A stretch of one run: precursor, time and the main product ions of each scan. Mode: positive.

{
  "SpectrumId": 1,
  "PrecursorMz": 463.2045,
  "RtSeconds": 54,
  "m_z": [59.064, 119.085, 135.083, 298.958, 301.144, 380.959, 418.224, 422.177, 422.223, 446.110],
  "rel_int": [999, 122, 148, 133, 183, 131, 588, 741, 413, 229]
}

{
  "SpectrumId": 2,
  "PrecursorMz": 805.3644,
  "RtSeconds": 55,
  "m_z": [391.181, 407.184, 421.214, 437.194, 805.367],
  "rel_int": [180, 36, 28, 999, 413]
}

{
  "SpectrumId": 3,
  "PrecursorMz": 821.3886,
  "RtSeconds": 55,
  "m_z": [407.184, 437.194, 453.170, 821.389],
  "rel_int": [735, 999, 69, 448]
}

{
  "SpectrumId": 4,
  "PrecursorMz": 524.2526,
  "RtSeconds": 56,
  "m_z": [331.132, 377.093, 387.195, 395.101, 433.156, 451.166, 507.227, 524.259],
  "rel_int": [106, 53, 79, 201, 83, 999, 90, 280]
}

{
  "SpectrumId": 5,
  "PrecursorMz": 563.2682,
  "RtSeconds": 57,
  "m_z": [59.062, 421.180, 459.174, 460.206, 461.107, 503.138, 503.201, 561.472, 561.518, 563.274],
  "rel_int": [88, 7, 131, 13, 13, 18, 13, 7, 11, 999]
}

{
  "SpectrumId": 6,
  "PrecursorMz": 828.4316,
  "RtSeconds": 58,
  "m_z": [119.086, 263.127, 281.138, 372.313, 397.203, 414.229, 415.214, 432.238, 437.193, 828.433],
  "rel_int": [172, 152, 48, 81, 906, 999, 739, 455, 65, 644]
}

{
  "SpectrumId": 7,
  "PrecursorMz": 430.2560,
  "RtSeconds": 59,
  "m_z": [88.113, 119.086, 133.064, 251.130, 263.130, 279.122, 385.211, 395.176, 413.198, 430.260],
  "rel_int": [335, 92, 829, 562, 95, 452, 93, 134, 725, 999]
}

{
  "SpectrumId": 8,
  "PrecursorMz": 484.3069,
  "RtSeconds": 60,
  "m_z": [88.076, 88.113, 100.113, 119.086, 133.084, 327.201, 449.360, 467.236, 467.363, 484.307],
  "rel_int": [15, 434, 14, 9, 15, 58, 28, 15, 63, 999]
}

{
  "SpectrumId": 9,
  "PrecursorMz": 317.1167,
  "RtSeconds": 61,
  "m_z": [246.232, 254.260, 256.966, 257.190, 264.243, 281.248, 282.252, 299.260, 300.263, 317.116],
  "rel_int": [55, 71, 46, 36, 132, 76, 999, 43, 568, 773]
}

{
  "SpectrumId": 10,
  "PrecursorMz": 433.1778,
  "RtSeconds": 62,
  "m_z": [119.086, 120.089, 133.065, 135.080, 136.083, 281.139, 282.143, 415.214, 416.217, 433.181],
  "rel_int": [332, 178, 29, 132, 74, 58, 90, 29, 999, 57]
}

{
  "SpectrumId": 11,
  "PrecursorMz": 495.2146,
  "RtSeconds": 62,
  "m_z": [104.107, 124.998, 184.073, 185.076, 312.256, 435.152, 435.180, 437.192, 477.318, 495.217],
  "rel_int": [20, 13, 347, 91, 11, 30, 12, 25, 70, 999]
}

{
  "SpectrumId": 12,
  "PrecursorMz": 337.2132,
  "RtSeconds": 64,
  "m_z": [59.062, 119.082, 133.064, 142.085, 157.102, 159.118, 187.111, 277.155, 279.092, 337.212],
  "rel_int": [981, 31, 180, 29, 39, 74, 121, 39, 59, 999]
}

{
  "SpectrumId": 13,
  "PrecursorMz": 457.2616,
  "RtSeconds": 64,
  "m_z": [59.063, 119.085, 133.100, 161.133, 180.981, 311.119, 337.205, 423.234, 440.264, 457.264],
  "rel_int": [65, 45, 48, 164, 53, 24, 62, 51, 182, 999]
}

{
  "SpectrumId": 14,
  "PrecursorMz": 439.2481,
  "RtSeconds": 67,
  "m_z": [59.063, 111.045, 119.086, 133.062, 261.115, 263.126, 338.206, 338.220, 379.204, 439.252],
  "rel_int": [89, 70, 999, 75, 468, 68, 63, 90, 108, 700]
}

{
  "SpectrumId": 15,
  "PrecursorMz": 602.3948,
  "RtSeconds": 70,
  "m_z": [184.073, 526.329, 544.340, 602.392],
  "rel_int": [221, 47, 999, 174]
}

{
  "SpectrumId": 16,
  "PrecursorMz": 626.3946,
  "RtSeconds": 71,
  "m_z": [184.073, 550.329, 568.339, 626.394],
  "rel_int": [144, 74, 999, 141]
}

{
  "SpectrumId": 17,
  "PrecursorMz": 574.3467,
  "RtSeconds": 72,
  "m_z": [104.107, 149.022, 205.083, 279.159, 385.276, 391.282, 471.244, 515.279, 558.298, 574.347],
  "rel_int": [25, 53, 32, 101, 39, 29, 24, 226, 22, 999]
}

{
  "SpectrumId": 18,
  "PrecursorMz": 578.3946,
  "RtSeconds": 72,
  "m_z": [184.073, 502.331, 520.342, 566.324, 578.396],
  "rel_int": [251, 47, 999, 36, 165]
}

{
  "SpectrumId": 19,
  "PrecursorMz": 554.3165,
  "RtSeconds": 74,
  "m_z": [104.107, 385.274, 413.266, 483.249, 496.334, 503.193, 507.249, 542.321, 544.342, 554.308],
  "rel_int": [56, 117, 241, 223, 130, 178, 245, 822, 95, 999]
}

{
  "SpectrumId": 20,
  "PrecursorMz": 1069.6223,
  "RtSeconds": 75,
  "m_z": [184.073, 526.332, 544.341, 568.341, 1069.631],
  "rel_int": [25, 24, 999, 221, 868]
}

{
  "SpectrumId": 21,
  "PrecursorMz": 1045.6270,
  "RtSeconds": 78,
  "m_z": [184.073, 520.342, 544.341, 568.340, 1045.632],
  "rel_int": [31, 999, 404, 49, 725]
}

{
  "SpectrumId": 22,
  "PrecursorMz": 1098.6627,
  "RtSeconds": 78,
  "m_z": [542.319, 544.343, 566.319, 568.339, 1040.684, 1063.678, 1085.650, 1086.663, 1087.672, 1098.657],
  "rel_int": [59, 54, 54, 53, 162, 100, 76, 71, 204, 999]
}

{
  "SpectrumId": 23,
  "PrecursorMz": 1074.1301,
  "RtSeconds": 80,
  "m_z": [520.340, 521.348, 542.319, 543.321, 544.340, 566.322, 1061.653, 1062.654, 1063.671, 1074.136],
  "rel_int": [190, 59, 226, 66, 123, 100, 265, 232, 70, 999]
}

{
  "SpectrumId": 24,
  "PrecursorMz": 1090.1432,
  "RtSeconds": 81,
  "m_z": [184.073, 520.342, 521.342, 544.339, 545.344, 546.350, 566.322, 569.344, 570.348, 1090.134],
  "rel_int": [91, 127, 104, 253, 189, 153, 79, 92, 109, 999]
}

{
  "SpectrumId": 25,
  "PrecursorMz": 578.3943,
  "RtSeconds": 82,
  "m_z": [104.107, 184.073, 502.330, 520.341, 578.393],
  "rel_int": [21, 116, 75, 999, 140]
}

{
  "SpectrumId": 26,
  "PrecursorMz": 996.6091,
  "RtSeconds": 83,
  "m_z": [520.336, 542.321, 544.341, 566.328, 582.282, 582.312, 811.489, 893.400, 979.572, 996.604],
  "rel_int": [63, 165, 66, 288, 85, 67, 98, 71, 51, 999]
}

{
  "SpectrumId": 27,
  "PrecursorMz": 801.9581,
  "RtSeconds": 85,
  "m_z": [104.106, 483.252, 484.253, 518.322, 520.342, 542.323, 543.333, 544.339, 566.327],
  "rel_int": [28, 201, 22, 56, 200, 999, 34, 82, 75]
}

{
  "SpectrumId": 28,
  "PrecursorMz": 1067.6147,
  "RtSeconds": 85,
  "m_z": [483.248, 520.339, 521.344, 522.346, 542.323, 544.341, 546.351, 547.359, 548.362, 566.323],
  "rel_int": [47, 203, 183, 36, 999, 33, 39, 62, 36, 583]
}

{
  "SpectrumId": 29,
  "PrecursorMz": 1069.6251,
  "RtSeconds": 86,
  "m_z": [509.260, 520.340, 521.345, 542.319, 543.326, 544.337, 550.338, 566.325, 567.325, 568.336],
  "rel_int": [22, 43, 25, 133, 95, 999, 24, 33, 48, 405]
}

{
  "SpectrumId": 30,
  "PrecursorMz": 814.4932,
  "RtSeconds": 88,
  "m_z": [400.343, 483.241, 507.245, 518.323, 542.325, 543.332, 566.327, 568.334, 569.337, 814.492],
  "rel_int": [703, 54, 52, 124, 341, 117, 87, 117, 43, 999]
}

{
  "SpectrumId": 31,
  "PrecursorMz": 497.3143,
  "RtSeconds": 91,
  "m_z": [86.098, 104.107, 105.110, 125.000, 184.073, 185.076, 314.278, 420.260, 479.334, 495.763],
  "rel_int": [56, 219, 82, 91, 999, 531, 95, 42, 689, 67]
}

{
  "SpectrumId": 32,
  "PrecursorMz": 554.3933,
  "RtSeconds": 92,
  "m_z": [104.108, 184.073, 478.331, 496.341, 554.395],
  "rel_int": [27, 183, 80, 999, 137]
}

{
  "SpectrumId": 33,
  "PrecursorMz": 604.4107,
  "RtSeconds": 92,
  "m_z": [184.073, 528.346, 546.357, 604.406],
  "rel_int": [113, 56, 999, 186]
}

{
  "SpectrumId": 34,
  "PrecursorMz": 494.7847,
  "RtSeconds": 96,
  "m_z": [184.077, 435.170, 464.261, 473.286],
  "rel_int": [831, 958, 330, 999]
}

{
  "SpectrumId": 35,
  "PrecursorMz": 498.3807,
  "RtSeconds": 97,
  "m_z": [86.097, 104.107, 105.111, 124.999, 184.073, 185.076, 186.078, 315.282, 480.338, 496.761],
  "rel_int": [49, 268, 111, 67, 999, 510, 397, 65, 779, 57]
}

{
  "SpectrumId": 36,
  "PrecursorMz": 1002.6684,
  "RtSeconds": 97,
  "m_z": [496.339, 518.322, 991.674, 992.689, 1002.661],
  "rel_int": [190, 107, 882, 69, 999]
}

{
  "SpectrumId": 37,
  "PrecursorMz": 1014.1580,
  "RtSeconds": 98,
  "m_z": [459.249, 460.253, 518.324, 519.327, 1014.157],
  "rel_int": [243, 57, 999, 399, 772]
}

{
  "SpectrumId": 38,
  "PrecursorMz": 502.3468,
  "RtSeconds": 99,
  "m_z": [104.107, 161.017, 313.275, 361.275, 399.248, 443.274, 484.286, 485.292, 485.352, 502.348],
  "rel_int": [32, 23, 25, 60, 34, 354, 29, 17, 11, 999]
}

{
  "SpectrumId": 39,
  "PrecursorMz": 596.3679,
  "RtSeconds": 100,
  "m_z": [104.108, 184.073, 496.339, 497.339, 523.355, 534.285, 536.293, 578.361, 579.171, 596.372],
  "rel_int": [25, 152, 141, 12, 11, 63, 12, 59, 37, 999]
}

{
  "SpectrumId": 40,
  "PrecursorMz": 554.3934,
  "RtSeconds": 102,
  "m_z": [104.107, 184.074, 478.330, 496.341, 554.395],
  "rel_int": [26, 120, 81, 999, 138]
}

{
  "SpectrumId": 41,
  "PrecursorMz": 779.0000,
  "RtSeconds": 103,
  "m_z": [104.108, 459.250, 485.265, 518.323, 544.338, 779.000],
  "rel_int": [26, 176, 108, 999, 510, 350]
}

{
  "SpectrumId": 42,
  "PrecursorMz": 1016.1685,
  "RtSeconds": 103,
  "m_z": [496.341, 497.349, 518.327, 519.323, 522.356, 991.674, 992.682, 1013.663, 1014.661, 1016.171],
  "rel_int": [99, 35, 54, 37, 45, 178, 154, 188, 127, 999]
}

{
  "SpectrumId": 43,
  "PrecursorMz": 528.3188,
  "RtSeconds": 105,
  "m_z": [104.107, 339.291, 387.291, 425.265, 469.291, 478.330, 498.785, 504.350, 510.299, 528.322],
  "rel_int": [38, 22, 120, 13, 143, 17, 19, 17, 64, 999]
}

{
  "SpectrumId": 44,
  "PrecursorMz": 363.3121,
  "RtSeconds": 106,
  "m_z": [89.064, 107.079, 133.086, 151.098, 195.122, 203.096, 269.136, 281.178, 281.190, 285.163],
  "rel_int": [53, 77, 260, 68, 999, 106, 91, 400, 125, 423]
}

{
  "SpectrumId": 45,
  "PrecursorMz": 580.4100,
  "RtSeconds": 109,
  "m_z": [104.108, 184.073, 504.347, 522.357, 580.411],
  "rel_int": [29, 117, 92, 999, 141]
}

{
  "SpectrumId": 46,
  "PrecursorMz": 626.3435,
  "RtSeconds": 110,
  "m_z": [104.107, 463.220, 485.264, 544.337, 566.322, 568.346, 626.342],
  "rel_int": [44, 264, 387, 999, 146, 47, 784]
}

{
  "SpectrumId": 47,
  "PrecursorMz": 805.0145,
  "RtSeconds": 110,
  "m_z": [485.261, 544.338, 545.341, 805.012],
  "rel_int": [190, 999, 26, 294]
}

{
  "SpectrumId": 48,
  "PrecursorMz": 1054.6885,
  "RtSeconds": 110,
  "m_z": [485.266, 522.355, 532.335, 533.343, 544.338, 545.343, 1043.708, 1044.707, 1044.749, 1054.693],
  "rel_int": [8, 109, 21, 19, 58, 24, 288, 14, 7, 999]
}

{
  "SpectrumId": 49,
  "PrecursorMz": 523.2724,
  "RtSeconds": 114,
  "m_z": [86.097, 104.107, 105.110, 124.999, 184.073, 185.076, 340.293, 446.275, 505.351, 521.697],
  "rel_int": [36, 239, 66, 57, 999, 303, 64, 34, 643, 55]
}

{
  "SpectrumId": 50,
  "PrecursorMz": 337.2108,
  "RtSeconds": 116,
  "m_z": [59.062, 89.060, 134.089, 151.097, 152.099, 169.159, 170.166, 185.014, 319.197, 320.291],
  "rel_int": [999, 54, 22, 221, 125, 25, 33, 28, 263, 237]
}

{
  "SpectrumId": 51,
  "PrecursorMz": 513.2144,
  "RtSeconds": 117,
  "m_z": [184.073, 185.075, 186.077, 457.154, 513.218],
  "rel_int": [33, 20, 24, 999, 435]
}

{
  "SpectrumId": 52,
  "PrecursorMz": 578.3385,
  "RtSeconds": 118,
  "m_z": [88.112, 279.160, 393.095, 435.172, 457.201, 518.261, 520.343, 561.272, 561.317, 578.335],
  "rel_int": [160, 25, 21, 38, 51, 42, 112, 30, 26, 999]
}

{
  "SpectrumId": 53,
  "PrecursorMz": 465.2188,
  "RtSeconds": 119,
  "m_z": [197.071, 220.122, 235.146, 237.162, 281.111, 283.178, 301.142, 331.149, 448.227, 448.247],
  "rel_int": [109, 272, 999, 350, 185, 173, 184, 544, 147, 255]
}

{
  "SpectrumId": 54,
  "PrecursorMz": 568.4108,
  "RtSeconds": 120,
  "m_z": [104.107, 184.073, 492.347, 510.358, 568.411],
  "rel_int": [23, 111, 71, 999, 147]
}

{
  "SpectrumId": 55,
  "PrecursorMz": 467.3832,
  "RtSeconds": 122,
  "m_z": [59.063, 119.082, 189.018, 287.209, 301.143, 303.135, 432.348, 432.386, 450.387, 467.386],
  "rel_int": [319, 67, 42, 52, 71, 71, 42, 148, 108, 999]
}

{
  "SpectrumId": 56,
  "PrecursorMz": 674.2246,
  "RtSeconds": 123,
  "m_z": [184.073, 557.174, 614.181, 614.337, 616.178, 674.233],
  "rel_int": [25, 29, 595, 40, 999, 293]
}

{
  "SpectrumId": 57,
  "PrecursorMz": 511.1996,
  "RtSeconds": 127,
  "m_z": [104.107, 105.110, 125.000, 184.072, 185.077, 327.293, 328.292, 455.133, 493.348, 511.200],
  "rel_int": [54, 21, 14, 246, 67, 13, 14, 405, 132, 999]
}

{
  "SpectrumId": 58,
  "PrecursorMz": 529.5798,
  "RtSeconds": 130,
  "m_z": [138.970, 279.116, 301.140, 329.202, 443.322, 469.228, 470.302, 511.180, 512.198, 512.414],
  "rel_int": [139, 197, 306, 534, 496, 510, 893, 266, 999, 799]
}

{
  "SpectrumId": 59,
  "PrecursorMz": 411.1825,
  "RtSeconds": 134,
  "m_z": [133.065, 296.184, 308.151, 310.171, 351.191, 351.227, 370.209, 402.675, 402.794, 411.182],
  "rel_int": [380, 75, 68, 507, 103, 688, 56, 88, 39, 999]
}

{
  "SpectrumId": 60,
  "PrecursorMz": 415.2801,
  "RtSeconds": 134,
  "m_z": [119.084, 295.195, 296.201, 313.207, 355.214, 415.277],
  "rel_int": [120, 999, 27, 48, 258, 564]
}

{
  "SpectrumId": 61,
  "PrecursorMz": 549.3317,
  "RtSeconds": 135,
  "m_z": [119.085, 120.089, 133.064, 263.128, 264.131, 307.118, 397.201, 398.205, 412.182, 532.279],
  "rel_int": [329, 134, 75, 94, 81, 39, 58, 133, 75, 999]
}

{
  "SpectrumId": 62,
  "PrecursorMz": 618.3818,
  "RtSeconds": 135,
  "m_z": [88.113, 500.165, 531.278, 558.419, 558.450, 559.171, 559.194, 618.380],
  "rel_int": [224, 7, 16, 7, 14, 32, 11, 999]
}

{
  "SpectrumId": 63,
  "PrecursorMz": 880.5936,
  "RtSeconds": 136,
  "m_z": [350.327, 531.273, 546.351, 548.307, 623.194, 624.192, 624.338, 820.562, 821.424, 880.586],
  "rel_int": [135, 999, 140, 477, 93, 159, 144, 638, 104, 521]
}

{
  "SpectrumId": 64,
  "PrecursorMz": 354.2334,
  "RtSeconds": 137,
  "m_z": [130.163, 295.196, 313.205, 336.236, 337.225, 354.228],
  "rel_int": [24, 999, 52, 28, 57, 267]
}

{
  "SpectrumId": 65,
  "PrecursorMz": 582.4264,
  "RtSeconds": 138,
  "m_z": [184.073, 506.360, 524.372, 582.427],
  "rel_int": [150, 73, 999, 141]
}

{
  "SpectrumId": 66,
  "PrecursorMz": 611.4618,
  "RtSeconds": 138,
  "m_z": [184.072, 295.194, 313.203, 355.213, 355.232, 506.344, 524.370, 551.436, 569.446],
  "rel_int": [136, 682, 32, 47, 21, 37, 999, 629, 34]
}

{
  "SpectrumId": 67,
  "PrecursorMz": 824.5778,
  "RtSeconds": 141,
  "m_z": [104.108, 465.237, 487.279, 546.355, 568.335, 824.578],
  "rel_int": [13, 137, 102, 620, 82, 999]
}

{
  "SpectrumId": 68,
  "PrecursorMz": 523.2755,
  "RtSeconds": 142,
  "m_z": [59.062, 104.108, 184.074, 185.074, 258.104, 340.286, 505.343, 505.362, 506.365, 523.273],
  "rel_int": [101, 96, 492, 102, 39, 38, 51, 134, 298, 999]
}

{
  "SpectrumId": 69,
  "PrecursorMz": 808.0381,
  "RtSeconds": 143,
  "m_z": [487.281, 546.355, 547.363, 808.039],
  "rel_int": [180, 999, 24, 310]
}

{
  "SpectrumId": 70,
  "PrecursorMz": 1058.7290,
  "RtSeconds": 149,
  "m_z": [524.374, 546.357, 1047.744, 1048.749, 1058.727],
  "rel_int": [147, 96, 719, 51, 999]
}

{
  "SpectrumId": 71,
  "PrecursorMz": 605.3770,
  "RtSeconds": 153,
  "m_z": [301.140, 322.217, 323.203, 327.228, 488.285, 543.257, 547.364, 547.388, 549.407, 561.241],
  "rel_int": [682, 83, 29, 999, 46, 39, 50, 28, 32, 39]
}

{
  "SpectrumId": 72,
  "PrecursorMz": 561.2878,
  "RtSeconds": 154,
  "m_z": [59.061, 146.978, 459.208, 479.196, 502.285, 502.312, 520.255, 520.276, 520.296, 561.292],
  "rel_int": [52, 11, 71, 25, 10, 61, 10, 55, 36, 999]
}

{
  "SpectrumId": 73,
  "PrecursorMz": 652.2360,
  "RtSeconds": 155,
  "m_z": [184.073, 185.076, 186.076, 523.160, 579.228, 581.246, 616.182, 635.292, 635.347, 643.324],
  "rel_int": [999, 269, 98, 66, 134, 119, 78, 441, 100, 64]
}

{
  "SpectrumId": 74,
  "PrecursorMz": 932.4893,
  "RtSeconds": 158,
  "m_z": [581.244, 637.308, 654.335, 932.489],
  "rel_int": [88, 999, 532, 159]
}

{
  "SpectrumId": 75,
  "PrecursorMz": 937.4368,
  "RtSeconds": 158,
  "m_z": [301.142, 637.306, 659.290, 937.445],
  "rel_int": [394, 24, 970, 999]
}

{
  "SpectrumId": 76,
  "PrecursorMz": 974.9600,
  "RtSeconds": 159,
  "m_z": [581.244, 637.307, 638.306, 639.309, 654.330, 655.335, 659.289, 660.293, 966.457, 974.964],
  "rel_int": [99, 999, 120, 45, 274, 20, 735, 55, 54, 923]
}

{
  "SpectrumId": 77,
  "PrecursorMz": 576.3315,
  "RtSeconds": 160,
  "m_z": [119.086, 133.066, 184.072, 263.127, 307.120, 397.202, 411.181, 531.276, 558.401, 576.331],
  "rel_int": [237, 50, 48, 91, 49, 113, 55, 966, 22, 999]
}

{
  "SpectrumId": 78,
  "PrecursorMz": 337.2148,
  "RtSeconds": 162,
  "m_z": [59.062, 216.952, 254.068, 279.102, 296.187, 337.214],
  "rel_int": [999, 23, 38, 46, 20, 642]
}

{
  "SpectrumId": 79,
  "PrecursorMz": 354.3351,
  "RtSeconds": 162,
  "m_z": [103.074, 116.053, 133.096, 175.146, 295.203, 319.301, 336.326, 337.207, 337.305, 337.328],
  "rel_int": [191, 445, 173, 721, 194, 638, 999, 276, 310, 276]
}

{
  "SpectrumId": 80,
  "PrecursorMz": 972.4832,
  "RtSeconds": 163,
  "m_z": [581.245, 637.306, 638.310, 654.334, 655.336, 972.483],
  "rel_int": [107, 999, 72, 390, 22, 356]
}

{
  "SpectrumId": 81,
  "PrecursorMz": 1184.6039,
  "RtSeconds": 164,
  "m_z": [397.202, 411.180, 531.275, 548.299, 637.307, 654.333, 1184.604],
  "rel_int": [55, 27, 999, 120, 123, 64, 523]
}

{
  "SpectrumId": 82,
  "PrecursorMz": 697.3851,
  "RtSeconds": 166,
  "m_z": [59.062, 525.184, 581.246, 637.174, 637.309, 638.311],
  "rel_int": [33, 46, 215, 25, 999, 21]
}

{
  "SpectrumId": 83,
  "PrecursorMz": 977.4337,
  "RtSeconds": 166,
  "m_z": [104.114, 341.154, 369.291, 369.306, 659.291, 699.526, 915.321, 917.419, 917.450, 933.465],
  "rel_int": [57, 154, 159, 59, 999, 59, 101, 186, 141, 102]
}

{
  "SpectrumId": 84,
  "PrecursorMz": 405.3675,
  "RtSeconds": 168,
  "m_z": [59.063, 301.139, 364.078, 364.178, 370.236, 387.343, 388.169, 388.207, 388.310, 405.368],
  "rel_int": [276, 30, 23, 21, 17, 24, 22, 17, 27, 999]
}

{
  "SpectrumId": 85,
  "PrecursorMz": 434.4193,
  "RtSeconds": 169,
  "m_z": [88.113, 119.084, 120.090, 378.095, 399.310, 417.221, 417.261, 417.297, 417.341, 434.421],
  "rel_int": [999, 103, 86, 196, 165, 581, 111, 91, 136, 935]
}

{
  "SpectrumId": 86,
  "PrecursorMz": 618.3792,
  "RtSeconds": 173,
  "m_z": [88.075, 88.113, 119.084, 382.171, 531.282, 545.166, 558.170, 559.173, 560.365, 618.374],
  "rel_int": [11, 247, 11, 12, 43, 12, 17, 82, 28, 999]
}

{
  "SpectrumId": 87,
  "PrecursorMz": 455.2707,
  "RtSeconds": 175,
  "m_z": [301.142, 305.207, 321.212, 335.235, 377.235, 395.256, 395.269, 414.273, 438.441, 455.269],
  "rel_int": [44, 67, 864, 23, 33, 176, 42, 226, 31, 999]
}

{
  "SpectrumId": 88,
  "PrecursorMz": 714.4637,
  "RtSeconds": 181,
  "m_z": [184.073, 219.173, 220.182, 553.257, 610.139, 612.177, 654.130, 672.133, 696.202, 714.469],
  "rel_int": [107, 49, 27, 27, 29, 28, 421, 42, 28, 999]
}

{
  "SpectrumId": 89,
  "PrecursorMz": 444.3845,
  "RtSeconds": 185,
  "m_z": [59.063, 139.111, 184.072, 185.110, 203.130, 363.360, 367.266, 371.185, 427.383, 444.379],
  "rel_int": [237, 49, 56, 57, 59, 59, 60, 120, 194, 999]
}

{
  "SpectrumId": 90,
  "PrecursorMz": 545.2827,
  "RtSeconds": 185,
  "m_z": [165.033, 183.040, 229.002, 379.108, 435.170, 545.280],
  "rel_int": [32, 104, 248, 125, 999, 445]
}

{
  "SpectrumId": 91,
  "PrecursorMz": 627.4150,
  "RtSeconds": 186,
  "m_z": [219.173, 301.140, 627.413],
  "rel_int": [999, 27, 867]
}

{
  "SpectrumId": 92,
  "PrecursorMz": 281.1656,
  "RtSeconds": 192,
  "m_z": [121.031, 122.030, 123.035, 149.022, 150.026, 151.027, 205.083, 206.089, 207.090, 281.166],
  "rel_int": [26, 26, 35, 593, 827, 999, 34, 88, 144, 280]
}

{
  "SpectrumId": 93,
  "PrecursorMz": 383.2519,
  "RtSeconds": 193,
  "m_z": [301.142, 323.226, 324.232, 341.237, 383.255],
  "rel_int": [82, 999, 45, 34, 562]
}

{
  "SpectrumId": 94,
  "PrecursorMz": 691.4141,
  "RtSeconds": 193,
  "m_z": [184.075, 301.143, 345.218, 347.225, 385.256, 407.237, 413.268, 631.162, 631.490, 633.209],
  "rel_int": [83, 353, 62, 86, 56, 62, 999, 58, 485, 58]
}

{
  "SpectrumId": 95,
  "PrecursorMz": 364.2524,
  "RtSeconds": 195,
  "m_z": [253.252, 254.257, 255.259, 323.225, 327.288, 328.284, 329.295, 341.234, 347.307, 364.254],
  "rel_int": [35, 27, 78, 999, 34, 23, 579, 48, 353, 48]
}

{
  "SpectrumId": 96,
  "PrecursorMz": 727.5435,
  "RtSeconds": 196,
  "m_z": [309.211, 323.225, 383.250, 443.272, 607.509, 667.522, 668.398, 727.540],
  "rel_int": [109, 38, 67, 232, 36, 999, 24, 140]
}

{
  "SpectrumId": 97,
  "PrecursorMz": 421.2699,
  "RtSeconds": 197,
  "m_z": [113.000, 169.026, 309.207, 326.040, 338.206, 339.199, 339.223, 380.231, 383.249, 421.275],
  "rel_int": [186, 763, 150, 154, 574, 944, 157, 400, 143, 999]
}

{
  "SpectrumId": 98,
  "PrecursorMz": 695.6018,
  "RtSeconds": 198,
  "m_z": [59.062, 329.239, 350.305, 351.309, 580.540, 617.192, 635.492, 635.517, 637.352, 695.603],
  "rel_int": [44, 29, 72, 999, 443, 34, 44, 23, 46, 357]
}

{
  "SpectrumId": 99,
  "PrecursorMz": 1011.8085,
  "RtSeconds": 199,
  "m_z": [309.212, 667.522, 727.367, 727.507, 727.568, 951.617, 951.684, 951.726, 951.760, 1011.813],
  "rel_int": [32, 706, 52, 55, 81, 265, 44, 58, 56, 999]
}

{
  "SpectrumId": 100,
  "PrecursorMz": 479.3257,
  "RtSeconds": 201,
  "m_z": [59.062, 88.112, 89.115, 383.238, 391.290, 415.384, 443.379, 461.374, 461.394, 479.326],
  "rel_int": [219, 315, 71, 26, 21, 40, 17, 46, 45, 999]
}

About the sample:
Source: Mus musculus
Sample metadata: material: plasma; strain: C57BL/6; time: 24 weeks of age; treatment: high-fat diet, diet reversed to control
Title: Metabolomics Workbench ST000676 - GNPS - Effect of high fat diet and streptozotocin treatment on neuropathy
